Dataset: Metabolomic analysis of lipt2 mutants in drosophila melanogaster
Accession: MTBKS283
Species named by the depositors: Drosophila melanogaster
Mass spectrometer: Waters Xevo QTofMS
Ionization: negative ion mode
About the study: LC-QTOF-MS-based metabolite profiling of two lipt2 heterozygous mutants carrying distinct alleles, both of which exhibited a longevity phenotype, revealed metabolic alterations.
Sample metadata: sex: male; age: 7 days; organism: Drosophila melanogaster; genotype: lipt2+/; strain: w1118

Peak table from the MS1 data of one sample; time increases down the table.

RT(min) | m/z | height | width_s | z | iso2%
14.76 | 511.473 | 6.3e2 | 2 | 1 | -
14.76 | 534.464 | 5.3e1 | 4 | - | -
14.76 | 291.209 | 4.3e1 | 2 | - | -
14.76 | 356.161 | 1.7e1 | 4 | - | -
14.78 | 255.233 | 1.1e4 | 6 | 1 | 2
14.78 | 301.239 | 2.4e2 | 4 | - | -
14.78 | 323.221 | 1.0e2 | 3 | - | -
14.78 | 302.238 | 4.7e1 | 4 | - | -
14.78 | 132.943 | 3.2e1 | 11 | - | -
14.79 | 281.248 | 3.1e3 | 4 | 1 | -
14.79 | 281.544 | 1.4e2 | 3 | - | -
14.79 | 297.245 | 1.6e1 | 8 | - | -
14.80 | 663.365 | 2.9e1 | 3 | - | -
14.81 | 199.172 | 5.1e1 | 18 | - | -
14.81 | 392.283 | 2.7e1 | 3 | - | -
14.82 | 269.249 | 3.5e2 | 3 | - | -
14.82 | 416.310 | 1.6e1 | 4 | - | -
14.83 | 89.024 | 4.4e1 | 29 | - | -
14.83 | 377.272 | 4.3e1 | 9 | - | -
14.85 | 653.386 | 6.3e1 | 3 | - | -
14.86 | 378.283 | 1.6e1 | 6 | - | -
14.87 | 381.261 | 1.7e1 | 8 | - | -
14.88 | 283.265 | 1.2e4 | 3 | 1 | 2
14.88 | 100.934 | 1.1e3 | 5 | 1 | 4
14.88 | 567.536 | 9.0e2 | 5 | 1 | -
14.88 | 329.270 | 3.1e2 | 3 | 1 | -
14.88 | 351.253 | 1.1e2 | 3 | - | -
14.88 | 615.543 | 8.0e1 | 5 | - | -
14.88 | 98.939 | 6.5e1 | 10 | - | -
14.88 | 128.949 | 6.4e1 | 8 | - | -
14.88 | 132.947 | 5.1e1 | 6 | - | -
14.88 | 496.307 | 3.3e1 | 6 | - | -
14.88 | 248.979 | 3.1e1 | 10 | - | -
14.89 | 743.600 | 1.7e2 | 4 | 1 | -
14.89 | 775.521 | 2.7e1 | 6 | - | -
14.89 | 115.922 | 1.7e1 | 11 | - | -
14.92 | 777.497 | 9.3e1 | 3 | - | -
14.92 | 520.355 | 3.5e1 | 4 | - | -
14.92 | 119.034 | 2.7e1 | 19 | - | -
14.93 | 459.328 | 4.6e2 | 3 | 1 | -
14.93 | 505.333 | 1.2e2 | 3 | - | -
14.93 | 591.282 | 6.1e1 | 6 | - | -
14.93 | 592.277 | 2.7e1 | 8 | - | -
14.94 | 522.325 | 2.4e1 | 6 | - | -
14.94 | 280.236 | 2.1e1 | 8 | - | -
14.94 | 451.332 | 2.0e1 | 3 | - | -
14.95 | 778.468 | 2.8e2 | 3 | - | -
14.95 | 417.323 | 3.3e1 | 3 | - | -
14.95 | 515.390 | 2.6e1 | 4 | - | -
14.95 | 282.253 | 1.6e1 | 5 | - | -
15.00 | 311.297 | 2.4e2 | 4 | - | -
15.00 | 855.507 | 8.9e1 | 4 | 1 | -
15.00 | 807.512 | 5.3e1 | 4 | - | -
15.01 | 803.552 | 3.6e2 | 5 | 1 | -
15.01 | 789.536 | 3.3e2 | 5 | 1 | -
15.01 | 781.491 | 1.6e2 | 4 | - | -
15.01 | 767.490 | 3.9e1 | 4 | - | -
15.01 | 228.876 | 2.0e1 | 5 | - | -
15.02 | 875.482 | 1.0e2 | 6 | - | -
15.02 | 231.872 | 5.3e1 | 10 | - | -
15.02 | 730.463 | 3.5e1 | 3 | - | -
15.02 | 198.866 | 2.4e1 | 9 | - | -
15.03 | 831.507 | 2.4e2 | 3 | - | -
15.03 | 134.894 | 6.1e1 | 10 | - | -
15.03 | 829.578 | 2.8e1 | 3 | - | -
15.03 | 136.891 | 2.2e1 | 6 | - | -
15.04 | 743.491 | 2.8e2 | 3 | 1 | -
15.06 | 857.519 | 2.6e2 | 3 | 1 | -
15.06 | 161.913 | 8.3e1 | 10 | 1 | -
15.06 | 459.327 | 7.3e1 | 4 | - | -
15.06 | 844.418 | 2.4e1 | 4 | - | -
15.07 | 782.498 | 2.1e2 | 3 | - | -
15.08 | 769.505 | 2.9e2 | 3 | 1 | -
15.08 | 807.496 | 1.3e2 | 4 | - | -
15.08 | 869.427 | 4.9e1 | 4 | 1 | -
15.09 | 807.504 | 1.6e2 | 4 | 1 | -
15.09 | 523.321 | 2.5e1 | 2 | - | -
15.09 | 198.862 | 2.5e1 | 14 | - | -
15.10 | 719.489 | 2.1e2 | 4 | 1 | 13
15.10 | 591.280 | 2.0e2 | 4 | 1 | 20
15.11 | 833.518 | 3.1e2 | 4 | 1 | -
15.11 | 228.879 | 2.2e1 | 6 | - | -
15.13 | 758.497 | 1.4e2 | 4 | 1 | -
15.13 | 201.858 | 5.2e1 | 11 | - | -
15.14 | 745.504 | 5.4e2 | 5 | 1 | -
15.14 | 845.427 | 1.2e2 | 4 | - | -
15.14 | 142.023 | 1.9e1 | 11 | - | -
15.15 | 200.859 | 2.6e2 | 13 | - | -
15.15 | 230.870 | 2.4e2 | 13 | - | -
15.15 | 339.325 | 5.7e1 | 4 | - | -
15.17 | 771.518 | 7.9e2 | 3 | 1 | -
15.17 | 495.304 | 3.4e2 | 5 | 1 | 36
15.17 | 859.534 | 2.3e2 | 5 | 1 | -
15.17 | 784.513 | 1.7e2 | 3 | - | -
15.17 | 522.322 | 1.1e2 | 4 | - | -
15.17 | 98.942 | 5.9e1 | 5 | - | -
15.17 | 593.276 | 2.2e1 | 6 | - | -
15.18 | 100.933 | 1.6e3 | 4 | 1 | 4
15.18 | 130.944 | 1.3e3 | 4 | 1 | 4
15.18 | 459.328 | 3.2e2 | 5 | 1 | -
15.18 | 479.352 | 1.3e2 | 6 | 1 | -
15.18 | 199.171 | 9.1e1 | 14 | - | -
15.18 | 128.949 | 7.0e1 | 6 | - | -
15.18 | 61.989 | 1.9e1 | 4 | - | -
15.18 | 115.921 | 1.8e1 | 5 | - | -
15.20 | 89.025 | 6.3e1 | 8 | - | -
15.20 | 505.330 | 4.5e1 | 3 | - | -
15.20 | 516.409 | 3.5e1 | 4 | - | -
15.20 | 256.237 | 3.0e1 | 11 | - | -
15.21 | 494.364 | 2.0e2 | 4 | - | -
15.21 | 592.287 | 2.4e1 | 4 | - | -
15.22 | 91.004 | 1.7e1 | 15 | - | -
15.24 | 541.412 | 5.9e1 | 3 | - | -
15.24 | 760.511 | 4.8e1 | 4 | 1 | -
15.24 | 119.038 | 2.8e1 | 6 | - | -
15.25 | 747.515 | 7.7e1 | 3 | - | -
15.27 | 142.023 | 2.1e1 | 6 | - | -
15.28 | 786.532 | 1.9e2 | 5 | 1 | -
15.29 | 480.363 | 2.3e1 | 3 | - | -
15.29 | 505.339 | 1.7e1 | 4 | - | -
15.31 | 773.536 | 2.1e1 | 5 | - | -
15.32 | 480.382 | 1.6e1 | 3 | - | -
15.34 | 710.487 | 6.6e1 | 5 | 1 | -
15.34 | 279.237 | 5.3e1 | 10 | - | -
15.34 | 631.486 | 3.8e1 | 2 | - | -
15.34 | 256.233 | 2.7e1 | 5 | - | -
15.36 | 507.351 | 9.3e1 | 4 | - | -
15.36 | 367.362 | 5.3e1 | 5 | - | -
15.36 | 508.363 | 3.0e1 | 4 | - | -
15.38 | 748.511 | 1.2e2 | 4 | 1 | -
15.38 | 762.530 | 1.1e2 | 5 | - | -
15.38 | 393.375 | 2.7e1 | 6 | 1 | -
15.39 | 736.497 | 1.2e2 | 5 | - | -
15.43 | 686.478 | 3.9e2 | 4 | 1 | 13
15.43 | 788.540 | 3.3e2 | 6 | 1 | 12
15.43 | 774.531 | 2.4e2 | 5 | 1 | 16
15.44 | 788.548 | 2.5e2 | 5 | 1 | 16
15.44 | 119.034 | 3.1e1 | 29 | - | -
15.44 | 842.517 | 2.5e1 | 5 | - | -
15.45 | 555.419 | 2.2e1 | 3 | - | -
15.48 | 712.489 | 7.3e2 | 3 | - | -
15.49 | 814.560 | 2.4e2 | 4 | 1 | 15
15.49 | 800.540 | 2.0e2 | 4 | 1 | -
15.49 | 802.563 | 2.0e1 | 8 | - | -
15.51 | 142.020 | 2.3e1 | 22 | - | -
15.53 | 741.531 | 2.4e1 | 4 | - | -
15.55 | 738.504 | 9.4e2 | 3 | 1 | 15
15.55 | 739.507 | 4.2e2 | 4 | 1 | -
15.55 | 826.560 | 1.8e2 | 4 | 1 | 19
15.55 | 283.263 | 1.1e2 | 15 | - | -
15.56 | 840.575 | 2.0e2 | 6 | 1 | 20
15.59 | 100.934 | 2.0e2 | 3 | - | -
15.59 | 130.944 | 1.5e2 | 3 | - | -
15.59 | 509.422 | 8.8e1 | 4 | - | -
15.59 | 131.944 | 2.7e1 | 3 | - | -
15.59 | 101.934 | 2.6e1 | 3 | - | -
15.59 | 686.496 | 1.6e1 | 4 | - | -
15.60 | 523.435 | 1.8e2 | 3 | - | -
15.60 | 459.327 | 3.7e1 | 8 | - | -
15.60 | 99.006 | 2.4e1 | 9 | - | -
15.60 | 128.948 | 1.8e1 | 4 | - | -
15.62 | 685.531 | 2.5e1 | 4 | - | -
15.63 | 776.539 | 1.1e2 | 6 | 1 | 21
15.64 | 688.490 | 4.0e2 | 4 | 1 | 11
15.64 | 790.559 | 1.6e2 | 3 | - | -
15.64 | 792.561 | 2.3e1 | 5 | - | -
15.64 | 844.516 | 2.2e1 | 3 | - | -
15.69 | 871.544 | 1.6e1 | 5 | - | -
15.70 | 714.505 | 5.4e2 | 5 | 1 | 12
15.70 | 802.554 | 1.6e2 | 6 | 1 | 21
15.70 | 783.498 | 1.7e1 | 5 | - | -
15.71 | 816.575 | 2.0e2 | 5 | 1 | 16
15.71 | 597.473 | 5.3e1 | 4 | - | -
15.74 | 842.595 | 1.2e2 | 6 | - | -
15.76 | 740.520 | 6.9e2 | 4 | 1 | 15
15.76 | 828.574 | 1.1e2 | 4 | 1 | -
15.77 | 808.503 | 2.8e1 | 6 | - | -
15.83 | 281.249 | 3.2e1 | 12 | - | -
15.84 | 279.234 | 5.5e1 | 15 | - | -
15.84 | 142.023 | 2.5e1 | 14 | - | -
15.84 | 256.238 | 2.2e1 | 4 | - | -
15.86 | 697.520 | 6.1e1 | 4 | 1 | 48
15.86 | 284.268 | 3.5e1 | 10 | - | -
15.86 | 248.968 | 2.2e1 | 13 | - | -
15.86 | 669.515 | 2.1e1 | 7 | - | -
15.87 | 459.332 | 3.1e1 | 4 | - | -
15.87 | 505.325 | 2.0e1 | 6 | - | -
15.88 | 711.535 | 1.6e1 | 3 | - | -
15.88 | 128.008 | 1.6e1 | 7 | - | -
15.90 | 131.946 | 2.4e1 | 8 | - | -
15.91 | 180.972 | 2.4e1 | 15 | - | -
15.95 | 716.524 | 1.7e2 | 4 | - | -
15.97 | 804.575 | 5.2e1 | 4 | - | -
15.97 | 805.599 | 2.7e1 | 7 | - | -
15.97 | 99.009 | 2.1e1 | 8 | - | -
15.98 | 818.597 | 4.9e1 | 6 | 1 | -
16.00 | 142.018 | 3.5e1 | 3 | - | -
16.01 | 844.611 | 2.3e1 | 8 | - | -
16.02 | 742.536 | 1.3e2 | 6 | 1 | 18
16.02 | 197.003 | 1.8e1 | 11 | - | -
